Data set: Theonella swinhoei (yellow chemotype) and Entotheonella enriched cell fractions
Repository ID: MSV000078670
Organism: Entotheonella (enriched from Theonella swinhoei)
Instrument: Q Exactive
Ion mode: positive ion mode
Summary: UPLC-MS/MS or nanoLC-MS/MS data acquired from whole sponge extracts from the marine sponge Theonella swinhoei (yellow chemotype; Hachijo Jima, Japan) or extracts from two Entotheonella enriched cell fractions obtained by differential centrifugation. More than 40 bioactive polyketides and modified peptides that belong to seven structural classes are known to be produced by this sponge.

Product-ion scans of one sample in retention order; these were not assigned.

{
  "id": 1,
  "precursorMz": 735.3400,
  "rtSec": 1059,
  "masses": [165.0911,167.0703,169.1009,173.0598,175.0754,177.1126,179.1066,239.1274,241.1421,367.2116],
  "heights": [64,33,26,100,35,33,24,29,23,44]
}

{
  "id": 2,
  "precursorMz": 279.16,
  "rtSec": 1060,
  "masses": [81.0008,109.0319,118.9428,136.9533,149.0233,150.0266,160.9895,177.0050,179.0001,180.0026],
  "heights": [9,10,15,13,67,6,42,5,100,6]
}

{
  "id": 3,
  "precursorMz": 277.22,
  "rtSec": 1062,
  "masses": [81.0009,109.0320,123.0476,149.0234,151.0785,158.9942,177.0050,193.1255,219.0479,249.1879],
  "heights": [18,21,4,100,4,5,10,3,3,5]
}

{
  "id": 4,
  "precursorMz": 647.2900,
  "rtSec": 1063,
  "masses": [165.0911,167.0705,169.1013,171.1379,173.0598,175.0756,177.1123,179.1066,197.1171,239.1274],
  "heights": [48,39,28,25,100,44,34,28,26,30]
}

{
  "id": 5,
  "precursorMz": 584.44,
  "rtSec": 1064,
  "masses": [133.0861,167.0704,171.1380,173.0598,175.0755,177.1126,197.1174,227.2005,228.2039,241.1426],
  "heights": [26,10,7,19,17,6,6,100,16,6]
}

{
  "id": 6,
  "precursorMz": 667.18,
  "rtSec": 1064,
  "masses": [167.0556,173.0598,175.0757,225.0427,239.0951,285.0092,337.1614,359.0282,360.0286,361.0260],
  "heights": [19,36,16,18,15,20,16,100,33,17]
}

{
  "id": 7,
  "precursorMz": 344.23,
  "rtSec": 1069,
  "masses": [89.0603,98.9847,133.0860,174.9922,176.9891,251.0000,252.9969],
  "heights": [11,100,8,39,8,5,3]
}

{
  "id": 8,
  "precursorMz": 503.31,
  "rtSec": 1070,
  "masses": [105.0339,113.0601,114.0632,125.0000,133.0860,169.0260,173.0598,175.0755,177.1127,418.9946],
  "heights": [35,100,8,23,55,11,24,12,9,11]
}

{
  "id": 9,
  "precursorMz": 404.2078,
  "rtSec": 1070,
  "masses": [69.0343,93.0705,105.0703,106.0736,111.0445,119.0495,121.0651,122.0685,129.0548,147.0652],
  "heights": [16,8,100,9,5,8,53,5,8,5]
}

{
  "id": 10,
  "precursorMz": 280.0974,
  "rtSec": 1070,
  "masses": [57.0707,90.9483,118.9429,136.9532,149.0233,150.0267,160.9895,177.0049,179.0001,180.0026],
  "heights": [15,7,49,40,90,9,44,4,100,7]
}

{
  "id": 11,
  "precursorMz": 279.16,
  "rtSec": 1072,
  "masses": [81.0009,109.0319,118.9429,136.9532,149.0234,150.0267,160.9895,177.0050,179.0001,180.0026],
  "heights": [12,15,14,11,100,10,37,4,85,6]
}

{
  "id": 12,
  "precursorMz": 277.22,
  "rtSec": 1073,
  "masses": [81.0009,109.0320,123.0476,149.0234,151.0785,158.9942,161.0988,177.0050,193.1255,249.1879],
  "heights": [18,21,3,100,4,4,3,9,3,5]
}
